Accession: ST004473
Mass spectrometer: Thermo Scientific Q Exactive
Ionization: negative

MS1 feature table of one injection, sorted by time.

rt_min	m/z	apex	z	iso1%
1.07	115.007	1.9e5	-	-
1.14	115.007	1.9e5	-	-
1.80	106.041	2.8e5	-	-
1.85	273.128	3.7e5	-	-
1.85	509.331	2.0e5	1	37
1.86	498.931	1.9e5	-	-
1.87	100.946	7.5e5	-	-
1.87	259.112	1.8e5	2	32
1.91	239.998	2.7e5	-	-
1.91	321.044	2.2e5	-	-
1.91	421.227	1.1e6	1	23
1.91	298.943	3.1e5	-	-
1.91	321.211	2.8e5	1	18
1.91	305.050	2.6e5	-	-
1.91	337.206	2.5e5	-	-
1.91	465.305	2.2e5	1	35
1.92	307.195	2.5e5	-	-
1.92	217.977	2.4e5	-	-
1.93	293.180	1.1e6	1	15
1.94	243.032	4.1e5	-	-
1.95	309.175	8.7e5	1	15
1.96	279.164	6.0e5	1	14
1.96	244.908	1.8e5	-	-
1.97	172.991	1.4e6	-	-
1.97	240.914	1.4e6	-	-
1.97	267.144	2.6e5	-	-
1.97	281.060	2.0e5	2	33
1.97	249.150	7.8e5	-	-
1.97	250.145	3.9e5	1	17
1.97	397.227	2.3e5	-	-
1.97	417.211	1.9e5	1	24
1.98	242.911	9.5e5	-	-
1.98	489.278	5.6e5	1	34
1.98	353.201	4.1e5	-	-
1.98	535.284	2.5e5	-	-
1.98	387.185	2.0e5	-	-
1.98	369.136	2.7e5	1	20
1.98	459.231	1.9e5	-	-
1.98	471.168	1.8e5	-	-
2.00	263.166	2.6e5	-	-
2.01	253.966	6.8e5	2	17
2.01	385.132	6.0e5	1	18
2.01	483.170	4.9e5	-	-
2.01	504.946	3.4e5	-	-
2.01	316.117	2.8e5	2	42
2.01	867.511	2.7e5	-	-
2.01	114.936	2.1e5	-	-
2.01	315.137	2.1e5	-	-
2.01	235.098	2.9e5	-	-
2.01	307.159	2.7e5	1	21
2.01	506.942	2.5e5	-	-
2.01	323.169	2.1e5	-	-
2.01	210.041	1.8e5	-	-
2.03	865.503	1.3e6	1	59
2.03	321.175	1.2e6	-	-
2.03	252.471	7.7e5	-	-
2.03	841.503	2.6e5	1	51
2.03	308.120	2.6e5	-	-
2.03	182.010	2.1e5	-	-
2.03	316.135	2.1e5	2	36
2.04	296.120	1.8e5	-	-
2.04	261.150	1.9e5	-	-
2.05	228.913	3.0e5	-	-
2.05	230.013	2.8e5	-	-
2.05	322.178	2.2e5	-	-
2.05	221.046	4.3e5	-	-
2.05	315.073	3.2e5	-	-
2.05	297.244	2.1e5	-	-
2.05	235.062	2.0e5	-	-
2.06	299.078	1.4e6	1	14
2.06	195.030	4.5e5	-	-
2.06	314.976	3.0e5	-	-
2.07	193.087	5.2e5	1	12
2.07	277.185	2.9e5	1	17
2.07	223.134	8.4e5	-	-
2.07	221.119	1.9e5	-	-
2.08	432.222	8.0e5	1	27
2.08	291.615	6.1e5	2	34
2.08	398.336	2.7e5	-	-
2.08	269.213	2.6e5	-	-
2.09	292.623	1.5e6	2	34
2.09	293.631	1.0e6	2	32
2.11	286.623	1.6e6	2	29
2.11	285.615	8.4e5	2	28
2.11	299.095	5.1e5	-	-
2.11	551.269	3.0e5	-	-
2.11	284.086	1.9e5	-	-
2.12	280.623	5.6e5	2	39
2.12	553.284	2.0e5	1	36
2.12	207.066	3.6e5	-	-
2.13	193.051	1.3e6	1	11
2.13	278.607	8.7e5	2	28
2.13	411.349	4.8e5	1	27
2.13	313.275	2.4e5	-	-
2.13	280.613	2.2e5	2	33
2.13	209.119	1.9e5	-	-
2.14	179.035	1.2e6	1	13
2.14	169.014	4.2e5	-	-
2.15	255.088	7.0e5	2	24
2.15	257.213	5.2e5	-	-
2.15	207.012	3.5e5	-	-
2.16	497.168	7.9e5	1	31
2.16	249.078	5.7e5	-	-
2.17	474.302	3.0e5	-	-
2.18	172.025	2.9e5	-	-
2.18	121.066	2.5e5	-	-
2.18	247.073	1.9e5	-	-
2.19	234.065	2.6e5	-	-
2.19	269.132	2.1e5	-	-
2.19	369.301	1.3e6	-	-
2.19	450.302	5.3e5	-	-
2.19	339.182	3.4e5	-	-
2.20	241.574	3.1e5	-	-
2.20	106.041	2.7e5	-	-
2.20	285.244	2.5e5	-	-
2.20	239.129	9.0e5	-	-
2.20	428.318	5.8e5	-	-
2.21	440.318	1.0e6	-	-
2.21	271.228	8.6e5	-	-
2.21	793.503	5.4e5	1	61
2.21	465.431	5.1e5	-	-
2.21	285.062	4.5e5	-	-
2.21	473.165	4.3e5	-	-
2.21	300.620	2.6e5	-	-
2.21	414.305	2.5e5	-	-
2.21	195.139	2.2e5	-	-
2.21	301.628	2.1e5	-	-
2.21	247.083	2.0e5	-	-
2.21	430.333	1.5e6	1	30
2.21	817.503	6.4e5	1	47
2.21	795.518	4.7e5	-	-
2.21	455.339	3.9e5	-	-
2.21	437.400	3.6e5	-	-
2.21	370.305	3.2e5	-	-
2.21	387.275	2.9e5	-	-
2.21	797.534	2.9e5	-	-
2.21	342.237	2.8e5	-	-
2.21	493.426	2.8e5	-	-
2.21	429.322	2.8e5	-	-
2.21	291.161	2.7e5	-	-
2.21	451.306	2.6e5	-	-
2.21	163.487	2.0e5	-	-
2.21	429.177	1.8e5	-	-
2.22	416.317	1.4e6	-	-
2.22	443.302	2.1e5	-	-
2.22	426.302	1.3e6	-	-
2.22	307.120	2.9e5	-	-
2.22	93.035	2.4e5	-	-
2.22	395.281	1.8e5	-	-
2.23	402.302	1.0e6	1	32
2.23	423.221	8.1e5	1	30
2.23	137.024	7.8e5	-	-
2.23	745.502	4.8e5	-	-
2.23	743.488	4.7e5	1	47
2.23	409.237	4.4e5	-	-
2.23	409.369	3.0e5	-	-
2.23	213.012	2.8e5	-	-
2.23	354.347	2.7e5	-	-
2.23	397.188	2.3e5	-	-
2.23	367.176	2.3e5	-	-
2.23	359.296	9.5e5	-	-
2.23	451.379	8.1e5	1	27
2.23	181.087	6.7e5	-	-
2.23	417.322	6.5e5	-	-
2.23	424.388	6.0e5	-	-
2.23	325.217	6.0e5	-	-
2.23	479.411	5.2e5	-	-
2.23	339.217	4.5e5	-	-
2.23	400.278	3.5e5	-	-
2.23	369.155	3.3e5	-	-
2.23	361.312	2.9e5	-	-
2.23	287.186	2.5e5	-	-
2.23	796.521	2.5e5	-	-
2.23	309.135	2.4e5	-	-
2.23	397.151	2.2e5	-	-
2.23	565.448	2.0e5	-	-
2.23	592.226	2.0e5	-	-
2.24	394.333	1.2e6	1	26
2.24	277.145	1.1e6	-	-
2.24	327.463	8.8e5	-	-
2.24	325.312	7.5e5	1	31
2.24	233.155	3.9e5	-	-
2.24	284.247	3.3e5	-	-
2.24	767.487	3.1e5	-	-
2.24	311.223	2.8e5	-	-
2.24	469.343	2.7e5	-	-
2.24	511.437	2.6e5	-	-
2.24	373.187	2.5e5	-	-
2.24	295.192	2.4e5	-	-
2.24	216.169	2.1e5	-	-
2.24	215.093	2.1e5	-	-
2.24	455.266	2.1e5	-	-
2.24	297.171	2.0e5	-	-
2.24	367.358	1.5e6	1	30
2.24	353.343	1.0e6	-	-
2.24	382.332	7.6e5	-	-
2.24	243.197	6.8e5	-	-
2.24	351.327	4.8e5	-	-
2.24	659.505	4.0e5	-	-
2.24	369.321	3.8e5	-	-
2.24	510.425	3.2e5	-	-
2.24	415.271	3.2e5	-	-
2.24	241.145	3.0e5	-	-
2.24	424.352	3.0e5	-	-
2.24	281.104	2.7e5	-	-
2.24	415.234	2.4e5	-	-
2.24	213.041	2.3e5	-	-
2.24	329.162	2.2e5	-	-
2.25	395.353	1.1e6	-	-
2.25	327.007	9.0e5	-	-
2.25	223.098	7.2e5	-	-
2.25	334.283	3.0e5	-	-
2.25	413.328	2.7e5	-	-
2.25	225.077	2.5e5	-	-
2.25	371.316	2.1e5	-	-
2.25	201.113	2.1e5	-	-
2.25	146.908	2.7e5	-	-
2.25	469.281	2.6e5	-	-
2.25	373.223	2.4e5	-	-
2.25	415.198	1.8e5	-	-
2.26	295.610	1.5e6	-	-
2.26	215.165	1.5e6	-	-
2.26	169.087	1.2e6	-	-
2.26	303.439	9.5e5	-	-
2.26	469.390	6.4e5	-	-
2.26	364.330	6.2e5	-	-
2.26	493.390	5.7e5	-	-
2.26	393.321	5.4e5	-	-
2.26	378.301	5.1e5	-	-
2.26	380.318	4.2e5	-	-
2.26	385.236	3.8e5	-	-
2.26	367.249	3.7e5	-	-
2.26	171.012	3.7e5	-	-
2.26	356.253	3.5e5	-	-
2.26	401.291	3.3e5	-	-
2.26	339.145	3.1e5	-	-
2.26	509.348	2.8e5	-	-
2.26	333.280	1.4e6	-	-
2.26	399.221	1.2e6	-	-
2.26	283.451	1.0e6	-	-
2.26	437.364	9.7e5	1	36
2.26	509.421	9.0e5	-	-
2.26	283.119	8.5e5	-	-
2.26	635.505	5.0e5	-	-
2.26	629.458	4.5e5	-	-
2.26	358.284	4.4e5	-	-
2.26	325.202	4.4e5	-	-
2.26	459.345	4.0e5	-	-
2.26	325.094	3.9e5	-	-
2.26	353.124	3.9e5	-	-
2.26	344.244	3.8e5	-	-
2.26	367.140	3.7e5	-	-
2.26	268.998	3.5e5	-	-
2.26	481.426	3.1e5	-	-
2.26	523.436	3.1e5	-	-
2.26	497.421	3.1e5	-	-
2.26	539.396	3.0e5	-	-
2.26	232.024	2.9e5	-	-
2.27	335.296	9.5e5	-	-
2.27	263.131	6.1e5	-	-
2.27	383.135	5.0e5	-	-
2.27	347.134	4.1e5	-	-
2.27	293.177	4.1e5	-	-
2.27	507.406	3.9e5	-	-
2.27	323.296	3.6e5	-	-
2.27	384.284	3.5e5	-	-
2.27	345.119	3.1e5	-	-
2.27	287.078	3.0e5	-	-
2.27	633.489	1.6e6	1	37
2.27	613.521	1.5e6	1	47
2.27	303.030	1.3e6	1	18
2.27	423.349	1.1e6	-	-
2.27	363.210	8.9e5	-	-
2.27	380.255	6.9e5	-	-
2.27	407.317	5.0e5	-	-
2.27	511.400	4.9e5	-	-
2.27	124.991	4.3e5	-	-
2.27	495.406	3.6e5	-	-
2.27	385.223	3.2e5	-	-
2.27	399.166	3.0e5	-	-
2.27	261.076	2.9e5	-	-
2.27	121.031	2.7e5	-	-
2.28	286.604	1.4e6	-	-
2.28	229.181	1.2e6	-	-
2.28	281.067	7.4e5	-	-
2.28	481.390	6.3e5	-	-
2.28	410.336	5.8e5	-	-
2.28	605.457	5.3e5	-	-
2.28	288.609	5.2e5	-	-
2.28	73.250	4.7e5	-	-
2.28	567.428	3.9e5	-	-
2.28	654.303	3.9e5	-	-
2.28	401.146	3.7e5	-	-
2.28	609.490	1.6e6	1	47
2.28	586.492	1.4e6	-	-
2.28	367.322	6.4e5	-	-
2.28	615.536	5.3e5	-	-
2.28	397.151	4.4e5	-	-
2.28	636.510	2.2e5	-	-
2.29	156.996	1.4e6	-	-
2.29	303.438	1.3e6	-	-
2.29	194.906	8.4e5	-	-
2.29	279.378	8.3e5	-	-
2.29	591.536	7.8e5	1	55
2.29	354.310	7.4e5	-	-
2.29	225.113	7.2e5	-	-
2.29	465.359	6.3e5	-	-
2.29	284.453	6.2e5	-	-
2.29	96.960	4.9e5	-	-
2.29	483.405	4.8e5	-	-
2.29	375.311	4.8e5	-	-
2.29	479.374	4.2e5	-	-
2.29	322.184	3.7e5	-	-
2.29	111.975	2.3e5	-	-
2.29	581.551	2.2e5	-	-
2.29	451.343	1.0e6	-	-
2.29	509.385	6.8e5	-	-
2.29	453.359	5.8e5	-	-
2.29	429.177	4.7e5	-	-
2.29	539.360	4.1e5	-	-
2.29	295.227	3.5e5	-	-
2.30	365.269	1.6e6	-	-
2.30	253.108	1.2e6	-	-
2.30	112.972	1.0e6	-	-
2.30	255.359	8.4e5	-	-
2.30	345.282	8.2e5	-	-
2.30	255.392	7.3e5	-	-
2.30	82.954	6.5e5	-	-
2.30	455.375	6.4e5	-	-
2.30	515.305	6.2e5	-	-
2.30	421.227	5.9e5	-	-
2.30	626.271	5.7e5	-	-
2.30	495.441	4.4e5	-	-
2.30	445.208	4.2e5	-	-
2.30	511.365	3.8e5	-	-
2.30	785.498	2.6e5	-	-
2.30	479.337	2.2e5	-	-
2.30	377.236	1.1e6	-	-
2.30	257.067	9.9e5	-	-
2.30	126.905	9.2e5	-	-
2.30	315.233	8.8e5	-	-
2.30	282.898	8.0e5	-	-
2.30	481.353	7.0e5	-	-
2.30	337.275	6.7e5	-	-
2.30	273.062	6.6e5	-	-
2.30	242.911	2.2e5	-	-
2.31	403.197	1.5e6	-	-
2.31	327.110	1.3e6	-	-
2.31	439.343	1.2e6	-	-
2.31	467.338	1.0e6	-	-
2.31	379.286	8.1e5	-	-
2.31	95.952	7.9e5	-	-
2.31	448.138	7.9e5	-	-
2.31	134.895	5.8e5	-	-
2.31	480.280	2.7e5	-	-
2.31	199.098	8.4e5	-	-
2.31	319.241	7.3e5	-	-
2.31	275.202	7.1e5	-	-
2.31	283.631	6.7e5	-	-
2.31	293.249	6.4e5	-	-
2.31	525.416	4.9e5	-	-
2.32	325.275	1.6e6	-	-
2.32	271.082	1.4e6	-	-
2.32	303.433	7.4e5	-	-
2.32	317.250	6.0e5	-	-
2.32	446.328	6.0e5	-	-
2.32	300.190	5.8e5	-	-
2.32	523.400	4.7e5	-	-
2.32	375.221	1.3e6	-	-
2.32	413.328	1.2e6	-	-
2.32	348.203	8.8e5	-	-
2.32	423.312	8.7e5	-	-
2.32	258.242	6.8e5	-	-
2.32	439.379	6.5e5	-	-
2.32	287.222	5.3e5	-	-
2.32	553.521	5.2e5	-	-
2.32	396.320	4.9e5	-	-
2.32	287.078	4.8e5	-	-
2.32	257.213	4.6e5	-	-
2.32	275.045	4.4e5	-	-
2.32	525.488	4.3e5	-	-
2.33	409.296	1.5e6	1	36
2.33	317.160	1.0e6	-	-
2.33	303.061	9.9e5	-	-
2.33	465.322	4.5e5	-	-
2.33	401.254	3.7e5	-	-
2.33	309.170	1.3e6	-	-
2.33	427.344	1.3e6	-	-
2.33	411.312	1.2e6	-	-
2.33	469.353	7.7e5	-	-
2.33	467.302	6.4e5	-	-
2.33	369.119	6.0e5	-	-
2.34	254.623	1.1e6	-	-
2.34	329.270	9.3e5	-	-
2.34	453.395	8.8e5	-	-
2.34	355.322	7.5e5	-	-
2.34	437.328	6.3e5	-	-
2.34	525.380	4.8e5	-	-
2.34	187.098	4.8e5	-	-
2.34	289.618	4.8e5	-	-
